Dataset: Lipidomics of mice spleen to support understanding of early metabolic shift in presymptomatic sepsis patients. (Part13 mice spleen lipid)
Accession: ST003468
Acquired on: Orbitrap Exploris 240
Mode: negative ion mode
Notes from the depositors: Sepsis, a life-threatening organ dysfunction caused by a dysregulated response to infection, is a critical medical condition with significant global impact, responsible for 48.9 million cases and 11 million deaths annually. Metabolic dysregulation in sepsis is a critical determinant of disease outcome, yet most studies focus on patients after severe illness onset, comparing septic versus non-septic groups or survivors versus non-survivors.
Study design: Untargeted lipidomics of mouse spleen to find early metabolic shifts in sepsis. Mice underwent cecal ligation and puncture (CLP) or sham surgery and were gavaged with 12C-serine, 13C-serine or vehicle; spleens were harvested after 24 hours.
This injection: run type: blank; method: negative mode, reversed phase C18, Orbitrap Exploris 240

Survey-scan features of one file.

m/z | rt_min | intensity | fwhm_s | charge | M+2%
514.164 | 10.29 | 2.9e4 | 29 | - | -
514.832 | 10.29 | 2.4e4 | 5 | - | -
718.782 | 10.30 | 2.5e4 | 15 | - | -
302.899 | 10.32 | 2.6e4 | 38 | - | -
569.846 | 10.32 | 2.4e4 | 6 | - | -
306.859 | 10.33 | 2.5e4 | 20 | - | -
650.799 | 10.33 | 2.4e4 | 5 | - | -
774.746 | 10.34 | 2.1e4 | 7 | - | -
208.936 | 10.36 | 2.9e4 | 23 | - | -
495.844 | 10.37 | 2.9e4 | 6 | - | -
460.876 | 10.38 | 3.1e4 | 111 | - | -
218.982 | 10.38 | 2.2e4 | 5 | - | -
265.887 | 10.39 | 3.1e4 | 9 | - | -
258.819 | 10.39 | 2.5e4 | 13 | - | -
758.764 | 10.39 | 2.4e4 | 9 | - | -
318.852 | 10.39 | 2.1e4 | 22 | - | -
587.837 | 10.40 | 2.4e4 | 24 | - | -
780.761 | 10.40 | 2.3e4 | 28 | - | -
329.085 | 10.41 | 2.1e4 | 26 | - | -
244.849 | 10.43 | 2.2e4 | 90 | - | -
650.796 | 10.44 | 2.7e4 | 19 | - | -
696.794 | 10.44 | 2.6e4 | 34 | - | -
238.871 | 10.46 | 3.1e4 | 13 | - | -
712.838 | 10.48 | 2.5e4 | 26 | - | -
246.892 | 10.49 | 2.5e4 | 22 | - | -
528.864 | 10.49 | 2.2e4 | 23 | - | -
1027.254 | 10.51 | 3.6e4 | 7 | 1 | -
1025.254 | 10.51 | 3.0e4 | 9 | - | -
1114.143 | 10.52 | 4.7e4 | 9 | 1 | 90
626.253 | 10.52 | 2.5e4 | 15 | - | -
280.941 | 10.52 | 2.2e4 | 28 | - | -
1111.107 | 10.53 | 2.6e4 | 5 | - | -
370.886 | 10.53 | 2.2e4 | 15 | - | -
246.853 | 10.53 | 2.2e4 | 17 | - | -
1026.253 | 10.54 | 3.6e4 | 7 | - | -
465.247 | 10.54 | 2.1e4 | 15 | - | -
211.831 | 10.58 | 2.6e4 | 44 | - | -
218.982 | 10.58 | 2.2e4 | 7 | - | -
690.779 | 10.63 | 2.3e4 | 11 | - | -
541.839 | 10.64 | 2.6e4 | 55 | - | -
216.781 | 10.65 | 2.9e4 | 26 | - | -
311.875 | 10.65 | 2.4e4 | 23 | - | -
374.846 | 10.65 | 2.3e4 | 17 | - | -
273.918 | 10.65 | 2.1e4 | 20 | - | -
353.200 | 10.66 | 2.1e4 | 4 | - | -
684.827 | 10.69 | 2.2e4 | 27 | - | -
306.859 | 10.70 | 2.7e4 | 10 | - | -
379.156 | 10.70 | 2.4e4 | 34 | - | -
582.818 | 10.71 | 2.5e4 | 14 | - | -
302.899 | 10.71 | 2.5e4 | 83 | - | -
272.959 | 10.73 | 3.2e4 | 32 | - | -
836.779 | 10.75 | 2.4e4 | 13 | - | -
243.947 | 10.76 | 2.3e4 | 125 | - | -
284.899 | 10.76 | 2.1e4 | 8 | - | -
361.889 | 10.77 | 4.9e4 | 4 | - | -
275.906 | 10.77 | 2.3e4 | 37 | - | -
608.331 | 10.77 | 2.2e4 | 21 | - | -
351.941 | 10.79 | 5.8e4 | 8 | - | -
227.894 | 10.79 | 5.8e4 | 17 | - | -
297.908 | 10.79 | 5.2e4 | 3 | - | -
482.811 | 10.79 | 5.0e4 | 5 | - | -
618.785 | 10.79 | 4.6e4 | 7 | - | -
421.842 | 10.79 | 4.4e4 | 5 | - | -
550.798 | 10.79 | 4.1e4 | 11 | - | -
488.828 | 10.79 | 3.9e4 | 6 | - | -
410.812 | 10.79 | 3.9e4 | 3 | - | -
203.844 | 10.79 | 3.8e4 | 18 | - | -
522.195 | 10.79 | 3.7e4 | 11 | - | -
323.997 | 10.79 | 3.2e4 | 8 | - | -
227.796 | 10.79 | 3.1e4 | 23 | - | -
233.930 | 10.79 | 3.1e4 | 7 | - | -
299.905 | 10.79 | 2.9e4 | 23 | - | -
250.980 | 10.79 | 2.8e4 | 27 | - | -
429.877 | 10.79 | 2.6e4 | 5 | - | -
281.950 | 10.79 | 2.5e4 | 7 | - | -
233.915 | 10.79 | 2.3e4 | 14 | - | -
323.900 | 10.79 | 2.3e4 | 41 | - | -
617.227 | 10.80 | 3.2e4 | 20 | - | -
202.940 | 10.80 | 2.2e4 | 32 | - | -
505.802 | 10.80 | 2.1e4 | 40 | - | -
211.949 | 10.81 | 2.3e4 | 50 | - | -
291.884 | 10.81 | 2.2e4 | 23 | - | -
439.888 | 10.82 | 2.6e4 | 11 | - | -
223.899 | 10.82 | 2.2e4 | 9 | - | -
305.900 | 10.83 | 2.7e4 | 32 | - | -
256.822 | 10.83 | 2.2e4 | 44 | - | -
258.916 | 10.84 | 2.1e4 | 21 | - | -
417.077 | 10.86 | 2.1e4 | 16 | - | -
420.068 | 10.89 | 2.7e4 | 47 | - | -
441.892 | 10.89 | 2.5e4 | 25 | - | -
217.850 | 10.90 | 5.6e4 | 65 | - | -
389.891 | 10.90 | 3.9e4 | 40 | - | -
309.895 | 10.90 | 2.3e4 | 32 | - | -
279.857 | 10.91 | 2.5e4 | 44 | - | -
488.829 | 10.91 | 2.4e4 | 5 | - | -
513.169 | 10.91 | 2.4e4 | 8 | - | -
686.771 | 10.91 | 2.3e4 | 7 | - | -
446.845 | 10.92 | 5.3e4 | 32 | - | -
379.156 | 10.92 | 2.1e4 | 18 | - | -
225.798 | 10.94 | 5.8e4 | 3 | - | -
